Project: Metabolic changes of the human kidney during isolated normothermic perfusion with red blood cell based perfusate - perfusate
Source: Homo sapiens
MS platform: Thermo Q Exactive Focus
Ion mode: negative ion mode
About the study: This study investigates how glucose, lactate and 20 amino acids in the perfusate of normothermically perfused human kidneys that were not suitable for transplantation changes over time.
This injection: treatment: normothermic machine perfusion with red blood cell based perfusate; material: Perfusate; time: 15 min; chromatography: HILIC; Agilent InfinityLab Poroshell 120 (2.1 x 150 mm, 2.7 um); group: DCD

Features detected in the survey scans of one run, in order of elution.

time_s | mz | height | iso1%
918 | 115.007 | 2.3e5 | -
918 | 96.977 | 7.7e4 | -
919 | 175.019 | 1.7e5 | -
919 | 125.900 | 3.8e4 | -
920 | 76.970 | 6.0e4 | -
922 | 175.018 | 1.8e5 | -
922 | 174.893 | 1.5e5 | -
922 | 92.034 | 2.2e5 | -
922 | 119.069 | 5.3e4 | -
922 | 115.040 | 1.3e5 | 8
922 | 76.970 | 6.3e4 | -
922 | 125.900 | 3.7e4 | -
923 | 78.958 | 1.9e5 | -
923 | 174.893 | 1.6e5 | -
923 | 174.899 | 4.4e4 | -
924 | 174.907 | 4.2e4 | -
925 | 78.958 | 2.0e5 | -
925 | 76.970 | 5.8e4 | -
928 | 174.899 | 4.2e4 | -
929 | 125.900 | 3.7e4 | -
929 | 174.893 | 1.5e5 | -
930 | 174.895 | 1.8e5 | -
932 | 174.892 | 1.0e5 | -
932 | 111.009 | 7.2e4 | -
932 | 125.900 | 4.1e4 | -
932 | 175.020 | 1.5e5 | -
933 | 125.900 | 3.9e4 | -
934 | 78.958 | 1.8e5 | -
934 | 196.903 | 3.3e4 | -
934 | 76.970 | 7.1e4 | -
935 | 76.970 | 6.0e4 | -
937 | 96.977 | 8.8e4 | -
938 | 76.970 | 6.5e4 | -
938 | 88.988 | 1.5e5 | -
939 | 159.102 | 7.6e4 | -
939 | 174.899 | 5.0e4 | -
941 | 174.899 | 4.3e4 | -
942 | 78.958 | 1.5e5 | -
942 | 76.970 | 5.9e4 | -
942 | 74.033 | 3.6e4 | -
943 | 174.893 | 1.5e5 | -
943 | 118.999 | 5.2e4 | -
943 | 98.967 | 4.7e4 | -
943 | 221.066 | 4.6e4 | -
946 | 140.986 | 8.3e4 | -
946 | 196.903 | 3.6e4 | -
948 | 92.034 | 2.5e5 | -
948 | 125.900 | 4.2e4 | -
949 | 76.970 | 5.9e4 | -
949 | 78.958 | 1.8e5 | -
950 | 115.040 | 1.2e5 | -
951 | 113.024 | 3.3e4 | -
951 | 115.007 | 2.0e5 | -
952 | 175.020 | 1.4e5 | -
952 | 125.900 | 3.3e4 | -
955 | 78.958 | 1.7e5 | -
956 | 140.986 | 7.9e4 | -
956 | 87.045 | 5.6e4 | -
958 | 78.958 | 1.7e5 | -
958 | 131.082 | 1.3e5 | -
958 | 96.977 | 9.7e4 | -
958 | 123.022 | 7.7e4 | -
958 | 185.140 | 7.4e4 | -
959 | 125.900 | 3.5e4 | -
959 | 183.130 | 1.6e5 | -
959 | 174.893 | 1.4e5 | -
960 | 95.980 | 1.4e5 | -
960 | 173.104 | 1.7e5 | -
960 | 76.970 | 6.7e4 | -
962 | 125.900 | 3.6e4 | -
962 | 140.120 | 5.9e4 | -
963 | 115.007 | 2.0e5 | -
963 | 78.958 | 1.5e5 | -
966 | 88.040 | 4.3e4 | -
967 | 78.958 | 1.7e5 | -
967 | 174.899 | 4.2e4 | -
968 | 76.970 | 6.2e4 | -
969 | 175.019 | 1.5e5 | -
969 | 119.070 | 5.0e4 | -
970 | 119.000 | 5.4e4 | -
973 | 174.893 | 1.5e5 | -
974 | 78.958 | 1.6e5 | -
974 | 125.900 | 3.3e4 | -
975 | 125.900 | 3.2e4 | -
976 | 115.007 | 2.1e5 | -
976 | 78.958 | 1.4e5 | -
977 | 76.970 | 6.2e4 | -
978 | 146.101 | 5.7e4 | -
978 | 125.900 | 3.4e4 | -
979 | 78.958 | 1.5e5 | -
981 | 95.980 | 1.5e5 | -
982 | 119.070 | 5.5e4 | -
982 | 90.028 | 5.1e4 | -
984 | 125.900 | 3.6e4 | -
985 | 78.958 | 1.7e5 | -
985 | 175.016 | 1.1e5 | -
986 | 119.000 | 5.4e4 | -
987 | 174.897 | 9.2e4 | -
988 | 119.001 | 5.3e4 | -
988 | 76.970 | 7.2e4 | -
989 | 175.018 | 1.6e5 | -
989 | 119.069 | 6.0e4 | -
989 | 125.900 | 3.2e4 | -
989 | 174.893 | 1.5e5 | -
991 | 119.001 | 4.3e4 | -
991 | 78.958 | 1.6e5 | -
993 | 174.895 | 1.5e5 | -
993 | 119.000 | 5.1e4 | -
994 | 119.001 | 4.8e4 | -
994 | 78.958 | 1.5e5 | -
997 | 175.020 | 1.2e5 | -
998 | 175.018 | 1.5e5 | -
998 | 140.986 | 9.3e4 | -
998 | 119.069 | 5.5e4 | -
999 | 78.958 | 1.5e5 | -
1001 | 78.958 | 1.6e5 | -
1001 | 174.894 | 1.5e5 | -
1002 | 78.958 | 1.6e5 | -
1002 | 119.069 | 5.5e4 | -
1002 | 174.899 | 4.7e4 | -
1003 | 125.900 | 3.9e4 | -
1003 | 196.903 | 5.7e4 | -
1004 | 76.970 | 6.4e4 | -
1007 | 174.893 | 1.5e5 | -
1007 | 175.020 | 1.2e5 | -
1007 | 125.900 | 4.1e4 | -
1008 | 78.958 | 1.4e5 | -
1008 | 119.001 | 3.7e4 | -
1008 | 117.056 | 3.6e4 | -
1008 | 96.977 | 7.4e4 | -
1009 | 175.018 | 1.5e5 | -
1009 | 76.970 | 7.6e4 | -
1010 | 125.900 | 3.2e4 | -
1011 | 174.894 | 1.5e5 | -
1011 | 78.958 | 1.5e5 | -
1011 | 118.999 | 5.4e4 | -
1011 | 125.900 | 3.2e4 | -
1014 | 174.895 | 1.5e5 | -
1014 | 119.001 | 5.4e4 | -
1015 | 78.958 | 1.5e5 | -
1015 | 125.900 | 3.4e4 | -
1015 | 96.969 | 2.8e5 | -
1018 | 174.893 | 1.2e5 | -
1018 | 78.958 | 1.4e5 | -
1019 | 118.999 | 4.5e4 | -
1019 | 115.040 | 1.3e5 | 9
1019 | 76.970 | 5.9e4 | -
1020 | 119.070 | 5.5e4 | -
1022 | 115.007 | 2.0e5 | -
1022 | 174.896 | 1.3e5 | -
1022 | 175.014 | 3.8e4 | -
1022 | 78.958 | 1.5e5 | -
1022 | 76.970 | 6.3e4 | -
1023 | 175.018 | 1.4e5 | -
1023 | 119.070 | 5.5e4 | -
1023 | 125.900 | 3.7e4 | -
1024 | 78.958 | 1.2e5 | -
1025 | 162.982 | 8.2e4 | -
1025 | 119.069 | 5.3e4 | -
1025 | 76.970 | 6.7e4 | -
1025 | 125.900 | 3.2e4 | -
1026 | 118.999 | 5.1e4 | -
1026 | 174.894 | 1.4e5 | -
1027 | 101.024 | 1.3e5 | -
1028 | 78.958 | 1.4e5 | -
1028 | 119.000 | 5.1e4 | -
1029 | 136.991 | 6.7e4 | -
1029 | 76.970 | 5.9e4 | -
1030 | 174.892 | 7.0e4 | -
1031 | 119.069 | 5.7e4 | -
1032 | 103.040 | 1.5e5 | -
1032 | 78.958 | 1.5e5 | -
1032 | 76.970 | 6.4e4 | -
1032 | 130.060 | 3.2e4 | -
1033 | 125.900 | 3.5e4 | -
1033 | 174.899 | 4.7e4 | -
1033 | 115.007 | 1.9e5 | -
1034 | 175.005 | 3.4e4 | -
1036 | 174.893 | 1.4e5 | -
1036 | 175.021 | 8.5e4 | -
1036 | 92.034 | 2.6e5 | -
1037 | 374.865 | 3.7e4 | -
1037 | 130.060 | 3.2e4 | -
1038 | 276.887 | 4.6e4 | -
1039 | 175.017 | 1.5e5 | -
1040 | 174.899 | 5.1e4 | -
1042 | 78.958 | 1.6e5 | -
1043 | 174.894 | 1.4e5 | -
1043 | 175.021 | 7.7e4 | -
1044 | 136.991 | 7.4e4 | -
1044 | 125.900 | 4.0e4 | -
1048 | 78.958 | 1.6e5 | -
1049 | 125.900 | 3.3e4 | -
1051 | 175.019 | 1.2e5 | -
1051 | 76.970 | 6.7e4 | -
1051 | 119.001 | 4.9e4 | -
1052 | 159.077 | 3.2e4 | -
1052 | 174.893 | 1.2e5 | -
1052 | 78.958 | 1.5e5 | -
1053 | 119.000 | 5.0e4 | -
